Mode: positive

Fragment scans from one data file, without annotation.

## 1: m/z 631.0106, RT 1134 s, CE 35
300.154	15
429.197	17
473.288	25
546.824	74
547.325	46
558.240	25
568.305	64
568.639	61
568.973	26
574.308	66
574.642	56
574.977	26
610.853	100
611.354	63
611.856	19
612.607	19
619.332	16
619.666	18

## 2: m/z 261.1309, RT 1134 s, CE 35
237.908	100
243.101	14
243.211	9
255.919	68

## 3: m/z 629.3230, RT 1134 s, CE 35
488.229	12
488.563	9
488.897	4
539.588	100
539.922	89
540.256	45
540.590	15
540.924	4
577.275	9
577.776	5

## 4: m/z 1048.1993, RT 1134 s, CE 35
860.781	26
861.115	35
861.449	25
915.470	29
951.490	31
951.824	53
952.159	42
960.822	40
961.156	68
961.490	58
961.824	33
995.528	75
996.029	82
996.531	44
1009.858	54
1010.191	100
1010.525	92
1010.859	55

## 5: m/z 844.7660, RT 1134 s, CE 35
569.232	67
570.234	17
690.886	6
691.387	5
726.415	4
761.416	4
765.354	100
766.355	38
767.357	8
769.920	5
770.422	4
795.425	4
795.926	5
804.432	8
804.933	8
813.436	5
818.377	7
819.368	8

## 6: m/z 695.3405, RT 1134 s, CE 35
272.160	100
294.112	47
441.180	50
618.793	52
619.044	71
623.301	54
623.550	46
627.551	55
627.803	74
628.053	72
636.552	67
636.801	55
641.058	55
641.308	45
645.312	49
645.562	90
645.812	74
646.062	52

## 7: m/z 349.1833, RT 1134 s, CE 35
289.063	10
290.071	7
291.120	13
302.915	7
303.079	52
305.157	12
307.982	15
308.022	8
320.991	6
325.871	9
325.992	60
326.032	17
326.996	6
331.060	25
331.153	30
331.189	8
344.004	5
349.183	100

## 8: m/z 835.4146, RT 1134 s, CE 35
542.228	9
575.245	7
684.004	9
690.005	10
690.339	8
739.027	11
739.360	14
745.030	74
745.364	100
745.698	68
746.032	28
768.709	46
769.043	60
769.377	42
769.711	19
781.384	22
781.719	18
824.722	12

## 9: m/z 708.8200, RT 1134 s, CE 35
272.161	51
629.773	27
630.024	39
630.276	29
636.531	28
636.783	33
637.030	29
641.031	77
641.282	100
641.532	96
641.782	68
642.034	28
647.784	32
658.790	76
659.041	97
659.292	100
659.542	72
659.793	30

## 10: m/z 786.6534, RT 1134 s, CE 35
263.137	26
421.699	8
464.212	10
527.739	26
528.241	15
577.274	100
577.775	67
578.276	24
705.335	10
706.411	8
757.645	31
757.895	58
758.146	56
758.396	37
758.647	18
763.925	53
764.426	40
764.927	17

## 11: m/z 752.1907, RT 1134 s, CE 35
263.139	22
421.701	5
422.201	4
518.736	4
527.741	18
528.243	12
577.275	100
577.776	70
578.278	24
578.780	5
634.299	6
705.336	8
714.397	13
714.732	17
715.065	9
722.978	8
723.179	10
723.378	7

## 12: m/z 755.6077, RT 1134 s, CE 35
439.256	19
544.298	41
603.865	16
686.175	14
686.375	41
686.577	32
686.778	18
708.791	25
708.991	32
709.192	41
709.392	28
709.592	14
734.599	30
734.799	87
735.000	100
735.201	67
735.402	44
735.603	15

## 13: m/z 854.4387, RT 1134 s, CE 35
263.139	24
527.741	26
528.242	15
577.275	100
577.776	71
578.278	26
705.336	12
779.414	14
779.661	11
792.343	14
811.616	17
811.815	14
824.825	13
825.023	11
835.989	14
836.190	21
836.388	22
836.590	12

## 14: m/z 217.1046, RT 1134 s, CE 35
80.947	11
126.091	14
176.972	45
194.982	77
198.112	42
199.115	6
200.091	6
200.128	12
208.014	50
212.984	10
213.007	100

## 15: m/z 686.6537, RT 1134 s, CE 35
641.201	59
641.344	91
641.487	78
641.629	58
651.204	53
653.635	74
653.778	100
653.920	99
654.069	58
662.922	52
663.067	82
663.209	65
663.352	48
665.497	48
665.640	76
665.782	66
668.212	48
668.355	48

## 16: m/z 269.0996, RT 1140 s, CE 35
136.062	34
201.112	4
223.094	100
224.097	6
245.047	4
251.200	5

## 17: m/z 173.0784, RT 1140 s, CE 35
112.076	10
126.091	8
126.128	6
130.966	100
131.085	6
131.930	63
131.966	5
132.003	14
145.101	9
148.977	89
149.940	32
149.961	15
149.977	8
150.014	20
150.972	5
154.086	6
154.990	10
166.987	9

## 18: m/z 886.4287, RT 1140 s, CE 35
277.118	14
406.161	14
424.171	16
625.312	35
625.814	19
651.299	16
674.847	39
675.348	25
730.860	16
739.369	58
739.869	46
740.370	14
794.884	22
795.382	29
795.881	16
803.890	91
804.391	100
804.891	38

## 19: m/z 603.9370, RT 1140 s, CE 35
173.128	65
201.123	100
272.160	26
277.118	41
295.129	11
401.203	26
496.277	13
514.286	11
537.232	20
537.565	35
537.900	10
548.910	83
549.245	38
549.580	23
574.926	37
575.261	22
585.579	12
586.589	23

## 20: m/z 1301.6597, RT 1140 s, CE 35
1194.685	4
1208.097	5
1216.606	72
1217.107	100
1217.608	59
1218.110	16

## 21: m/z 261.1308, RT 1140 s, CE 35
135.003	5
217.104	8
219.898	27
233.106	13
233.165	5
237.908	100
238.945	8
242.104	4
243.101	31
243.174	4
243.210	9
255.919	13

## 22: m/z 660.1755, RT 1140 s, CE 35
263.139	12
311.135	5
464.214	8
488.230	6
527.741	8
528.242	5
539.588	7
539.922	7
577.275	100
577.776	64
578.278	22
578.779	5
618.294	21
618.544	23
618.795	13
625.312	5
632.828	5
632.996	5

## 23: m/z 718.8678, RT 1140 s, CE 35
291.166	27
404.250	25
429.198	8
491.282	62
492.285	12
540.230	8
558.241	23
624.810	10
633.815	25
634.315	10
638.351	100
639.354	26
671.325	51
672.328	13
700.856	8
701.353	10
709.862	20
710.362	8

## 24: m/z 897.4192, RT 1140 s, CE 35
446.154	11
545.222	9
636.304	25
636.804	15
685.838	25
686.339	17
750.359	63
750.860	49
751.359	16
765.391	12
797.362	17
797.863	15
801.331	20
806.372	12
814.881	100
815.381	88
815.881	34
878.474	15

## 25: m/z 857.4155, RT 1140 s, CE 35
800.052	14
800.383	21
800.716	16
805.725	26
806.056	60
806.389	55
806.723	32
812.063	12
839.736	12
840.065	25
840.396	22
840.731	14
845.408	15
845.738	66
846.069	100
846.401	90
846.734	49
847.067	15

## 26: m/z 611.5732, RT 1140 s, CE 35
344.674	11
440.225	15
510.274	16
510.609	14
515.950	12
516.284	10
541.273	42
542.276	12
543.629	10
543.964	8
552.961	99
553.295	100
553.629	54
553.963	21
585.984	49
586.318	56
586.652	37
586.985	15

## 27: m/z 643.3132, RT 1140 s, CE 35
426.177	15
539.260	17
569.231	22
596.957	13
604.545	27
604.796	36
605.047	26
605.297	10
630.052	11
630.302	16
630.553	14
633.294	21
633.629	18
634.306	33
634.555	100
634.805	98
635.055	64
635.305	26

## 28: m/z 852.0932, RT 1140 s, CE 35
426.176	19
539.260	19
569.231	100
570.234	25
765.352	51
766.351	18
787.334	31
788.336	12
831.748	12
834.412	13
834.744	18
835.077	18
836.387	19
840.086	27
840.417	77
840.748	97
841.081	68
841.415	27

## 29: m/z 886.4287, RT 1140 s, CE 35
277.120	5
406.163	4
424.174	8
523.242	5
625.315	9
625.816	5
651.302	6
674.850	9
675.351	6
730.864	3
739.372	17
739.872	11
794.889	6
795.387	7
803.895	39
804.392	29
804.891	7
886.439	100

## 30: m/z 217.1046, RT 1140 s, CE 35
80.947	6
126.091	8
176.972	57
194.060	100
194.982	34
194.996	8
195.063	8
198.112	26
199.115	4
200.128	10
204.055	39
208.014	36
213.007	18

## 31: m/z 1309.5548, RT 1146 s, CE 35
803.321	37
821.331	44
874.356	44
892.368	51
985.390	19
1003.401	66
1021.411	100
1022.412	24
1060.421	20
1078.432	29
1107.493	42
1117.443	34
1135.454	36
1174.462	33
1192.476	42
1194.526	20
1273.535	19
1291.544	60

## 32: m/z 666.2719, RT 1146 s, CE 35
311.132	57
389.129	29
440.174	65
489.229	16
511.212	100
512.215	20
561.177	25
565.242	45
565.744	19
607.732	25
608.758	17
620.759	13
624.296	36
648.260	19
648.753	27
649.253	15
657.265	49
657.765	16

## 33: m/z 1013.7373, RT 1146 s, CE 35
933.452	60
933.702	77
933.951	74
934.201	47
938.204	63
938.453	62
938.704	56
951.960	52
952.210	60
952.460	43
966.474	84
966.725	100
966.974	93
967.225	44
995.231	76
995.481	95
995.731	77
995.980	49

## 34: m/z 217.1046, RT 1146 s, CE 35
176.972	100
190.004	7
194.982	13
199.988	13
208.014	8

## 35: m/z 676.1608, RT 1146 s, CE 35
221.128	13
249.123	9
663.655	33
663.823	82
663.990	100
664.156	96
664.323	58
664.490	30
664.657	13

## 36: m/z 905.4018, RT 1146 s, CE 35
644.286	41
644.786	24
679.822	25
680.323	17
693.820	23
705.304	20
758.341	75
758.842	57
759.344	18
808.865	16
814.356	16
817.304	35
822.863	100
823.363	91
823.863	34
831.867	49
832.369	43
878.473	15

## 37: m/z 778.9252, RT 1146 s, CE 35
597.319	33
632.839	33
633.340	26
641.351	53
641.852	42
655.357	29
681.880	37
682.379	41
690.885	96
691.386	100
691.887	39
719.897	25
726.414	25
760.914	36
761.410	95
761.909	72
762.409	27
769.919	27

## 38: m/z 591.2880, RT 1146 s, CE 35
231.112	20
259.092	28
277.118	100
278.121	14
295.129	55
358.161	13
406.160	49
407.164	12
424.171	70
425.174	16
493.247	36
493.581	25
514.287	16
523.240	22
536.261	70
536.596	66
536.930	36
561.283	16

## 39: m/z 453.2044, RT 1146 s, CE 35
166.086	9
173.092	13
173.128	100
174.132	9
201.087	29
201.123	49
202.127	5
277.118	4
278.175	9
314.171	6
431.446	4
432.844	4

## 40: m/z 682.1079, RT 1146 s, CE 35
263.139	16
480.209	28
488.230	12
488.564	11
490.798	29
491.299	13
527.741	11
533.343	34
533.844	19
544.920	71
545.254	60
545.588	31
545.922	10
547.340	40
547.841	26
577.275	100
577.776	57
578.277	22

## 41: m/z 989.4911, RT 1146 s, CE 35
849.179	22
849.430	22
849.681	15
890.196	17
917.213	27
917.462	31
917.713	22
924.211	28
924.461	33
924.711	25
924.961	16
928.394	100
929.396	44
930.397	16
934.809	26
935.143	41
935.477	33
935.811	18

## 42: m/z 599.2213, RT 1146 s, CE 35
239.114	9
247.129	8
552.900	5
553.301	5
556.301	66
556.501	100
556.701	77
556.902	44
557.102	17
557.303	8
561.424	5
586.114	5
586.213	16
586.313	22
586.413	26
586.513	20
586.613	16
586.713	9

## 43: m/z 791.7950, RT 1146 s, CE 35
263.137	22
527.739	20
528.241	11
577.273	100
577.775	71
578.277	27
578.778	7
705.336	8
757.644	39
757.895	72
758.146	65
758.396	42
758.647	22
758.898	7
762.781	7
780.405	13
780.740	16
781.073	13

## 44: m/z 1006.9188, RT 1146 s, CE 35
940.097	18
940.297	23
940.497	23
940.696	15
949.495	16
949.694	19
949.893	18
952.703	28
952.901	74
953.098	100
953.293	97
953.490	69
953.688	38
953.889	20
967.103	21
967.302	27
967.502	29
967.699	19

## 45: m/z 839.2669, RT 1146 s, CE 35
791.573	5
791.739	5
794.076	30
794.243	69
794.409	100
794.576	91
794.742	66
794.909	36
795.075	19
795.243	9
805.915	16
806.081	41
806.249	51
806.415	56
806.582	38
806.748	25
806.915	10
807.082	6

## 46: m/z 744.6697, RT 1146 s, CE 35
288.119	57
417.161	36
514.179	27
532.188	36
585.214	30
658.791	73
659.293	54
659.792	23
672.646	32
672.977	38
673.310	31
715.332	100
715.834	83
716.333	40
732.662	47
732.996	68
733.571	42
733.770	38

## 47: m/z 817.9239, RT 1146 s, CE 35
770.230	5
772.734	29
772.900	78
773.066	100
773.232	95
773.399	60
773.565	38
773.732	18
773.899	8
774.068	5
784.572	18
784.739	43
784.905	58
785.072	55
785.239	39
785.405	24
785.572	12
785.740	6

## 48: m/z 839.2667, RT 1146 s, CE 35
783.746	9
791.411	9
791.577	9
794.082	29
794.248	73
794.413	100
794.578	92
794.743	61
794.909	38
795.076	18
795.244	9
805.918	12
806.085	32
806.251	43
806.417	42
806.583	29
806.750	19
806.916	9

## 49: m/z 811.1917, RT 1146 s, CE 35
249.123	35
304.150	15
745.365	21
750.763	18
750.964	19
751.165	18
765.305	14
773.582	14
773.782	19
792.784	23
792.985	35
793.185	30
796.185	35
796.385	93
796.586	100
796.786	81
796.986	49
797.186	20

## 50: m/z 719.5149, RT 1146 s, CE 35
272.161	9
680.780	34
680.922	70
681.065	92
681.208	100
681.351	76
681.494	36
681.637	18
681.780	9
681.925	5
690.928	23
691.071	45
691.213	82
691.356	79
691.500	52
691.642	27
691.786	19
691.927	9

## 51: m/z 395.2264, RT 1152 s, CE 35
133.084	37
134.095	13
144.075	17
166.089	27
177.111	27
188.102	62
210.115	100
232.128	95
254.141	65
276.155	20
323.259	13
351.199	26
351.847	13
366.922	19
373.073	12
373.212	32
378.040	17
385.740	34

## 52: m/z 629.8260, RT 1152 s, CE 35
272.160	17
584.634	49
584.800	88
584.967	96
585.135	55
585.301	29
585.468	10
596.473	56
596.640	100
596.807	99
596.974	70
597.141	30
597.308	21

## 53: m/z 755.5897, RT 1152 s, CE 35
272.160	6
701.360	54
701.560	100
701.760	99
701.960	69
702.160	35
702.359	14
715.567	37
715.767	76
715.967	78
716.167	55
716.367	32
716.568	10

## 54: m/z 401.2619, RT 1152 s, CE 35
384.235	38
384.737	12
385.238	5
392.749	100
393.250	35

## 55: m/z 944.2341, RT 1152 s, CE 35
854.436	9
854.685	5
872.194	9
872.443	13
872.693	10
872.943	5
876.447	49
876.697	94
876.947	100
877.197	68
877.447	36
877.698	15
894.205	22
894.456	46
894.706	47
894.956	33
895.207	18
895.457	7

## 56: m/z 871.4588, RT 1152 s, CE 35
263.137	11
464.213	10
527.740	10
577.273	16
577.776	11
677.812	11
678.313	7
731.840	35
732.342	26
732.843	11
779.950	7
792.341	9
808.878	100
809.379	86
809.880	38
810.381	9
826.513	21
827.516	9

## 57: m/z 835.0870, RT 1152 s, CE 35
689.676	11
690.010	11
713.690	7
738.700	10
739.034	15
739.367	9
744.703	76
745.037	100
745.371	63
745.705	25
762.378	7
762.713	8
768.382	43
768.716	59
769.050	39
769.384	18
780.395	12
780.729	8

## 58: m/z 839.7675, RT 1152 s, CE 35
791.408	5
794.076	30
794.243	79
794.409	100
794.576	97
794.743	67
794.910	39
795.076	20
795.243	7
795.412	5
805.915	14
806.082	41
806.249	60
806.415	58
806.582	44
806.750	26
806.914	13
807.080	7

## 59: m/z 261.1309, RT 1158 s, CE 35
106.064	9
155.070	5
214.089	7
217.104	22
233.106	25
237.908	90
238.015	13
238.946	9
242.105	7
243.101	89
243.138	9
243.211	6
249.958	5
251.116	16
255.919	100
257.070	6
261.131	9

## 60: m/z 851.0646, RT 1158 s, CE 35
344.181	12
457.265	24
458.268	5
585.265	100
585.766	59
586.267	22
635.292	20
635.794	15
636.295	6
641.806	12
642.308	8
691.834	24
692.336	24
692.837	11
785.394	5
812.416	5
812.874	5
813.309	9

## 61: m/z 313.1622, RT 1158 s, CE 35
109.102	8
120.081	68
123.117	14
133.101	13
149.023	14
151.112	26
166.086	16
181.083	15
205.087	9
241.104	84
253.143	100
254.023	17
254.146	18
271.917	11
272.089	9
295.152	9
295.209	9
295.229	10

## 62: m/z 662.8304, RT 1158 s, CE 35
367.234	20
368.156	13
388.682	7
395.228	22
396.232	4
465.719	100
466.220	42
466.721	7
549.303	5
563.282	5

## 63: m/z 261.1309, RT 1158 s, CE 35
217.105	5
219.898	36
233.106	7
237.908	100
238.945	5
243.101	13
243.211	5
255.919	13

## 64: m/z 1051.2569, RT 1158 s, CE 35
916.429	19
947.708	20
981.143	21
981.477	33
981.811	29
988.472	26
997.234	26
997.483	34
997.733	31
997.984	19
1010.487	21
1010.823	19
1024.993	19
1028.996	31
1029.248	71
1029.498	100
1029.746	79
1029.998	44

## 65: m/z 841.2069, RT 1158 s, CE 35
328.161	31
329.145	21
417.208	28
731.368	25
758.366	32
772.372	32
772.574	31
797.985	36
798.188	31
798.387	43
804.891	26
820.396	32
823.399	28
823.598	68
823.798	100
823.998	95
824.198	69
824.398	38

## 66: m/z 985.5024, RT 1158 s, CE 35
827.431	26
844.940	30
845.190	56
845.440	53
845.690	34
885.956	30
886.206	34
913.223	54
913.473	60
913.723	42
920.221	50
920.471	62
920.721	48
920.971	29
929.490	64
929.823	100
930.157	81
930.491	43

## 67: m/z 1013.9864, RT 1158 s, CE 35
434.202	12
480.207	15
579.276	11
671.811	10
685.809	22
686.310	16
731.840	30
732.341	26
732.843	10
792.343	14
816.876	97
817.376	100
817.877	46
842.394	12
869.424	11
882.920	20
883.422	25
883.923	13

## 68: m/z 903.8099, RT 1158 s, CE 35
263.138	6
464.213	9
577.274	9
577.776	7
677.812	12
678.313	8
731.841	31
732.342	24
732.843	10
792.342	8
808.878	100
809.379	87
809.880	39
810.382	10
816.766	8
828.477	11
828.978	12
842.394	9

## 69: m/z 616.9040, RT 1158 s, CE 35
189.087	29
217.082	100
218.085	7
270.108	6
288.119	19
417.161	7
544.878	4
589.567	15
589.901	13
590.235	8
595.221	16
595.565	28
595.904	13
596.234	6
604.897	28
605.231	27
605.563	11
605.899	4

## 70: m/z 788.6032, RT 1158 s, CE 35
263.138	22
421.700	7
527.740	21
528.242	12
577.274	100
577.776	70
578.277	25
578.779	6
615.793	6
634.298	7
705.334	7
759.391	8
759.590	7
759.790	9
775.087	18
775.420	20
775.754	14
776.089	5

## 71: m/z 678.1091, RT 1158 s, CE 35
263.138	17
464.213	31
488.229	15
488.564	14
490.798	39
491.299	20
533.342	39
533.844	23
539.588	99
539.922	93
540.256	46
540.590	15
547.340	58
547.841	37
548.342	14
577.274	100
577.776	63
578.277	23

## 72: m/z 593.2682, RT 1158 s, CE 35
285.123	32
299.138	13
300.145	9
450.202	24
450.703	11
542.227	14
558.246	23
559.253	17
567.236	25
568.241	9
575.749	17
576.246	20
576.745	9
583.255	9
583.749	9
584.262	100
584.755	45
585.263	45

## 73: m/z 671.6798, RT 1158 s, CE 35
227.175	16
263.139	7
267.243	6
284.197	77
285.200	11
295.238	6
369.286	100
370.289	21
397.281	71
398.284	16
464.214	9
539.588	46
539.922	41
540.256	12
540.591	6
577.275	56
577.776	33
578.278	12

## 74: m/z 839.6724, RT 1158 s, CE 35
767.142	4
767.393	5
782.892	55
783.142	100
783.391	93
783.641	57
783.891	27
784.141	9
810.652	5
810.901	7
811.151	6
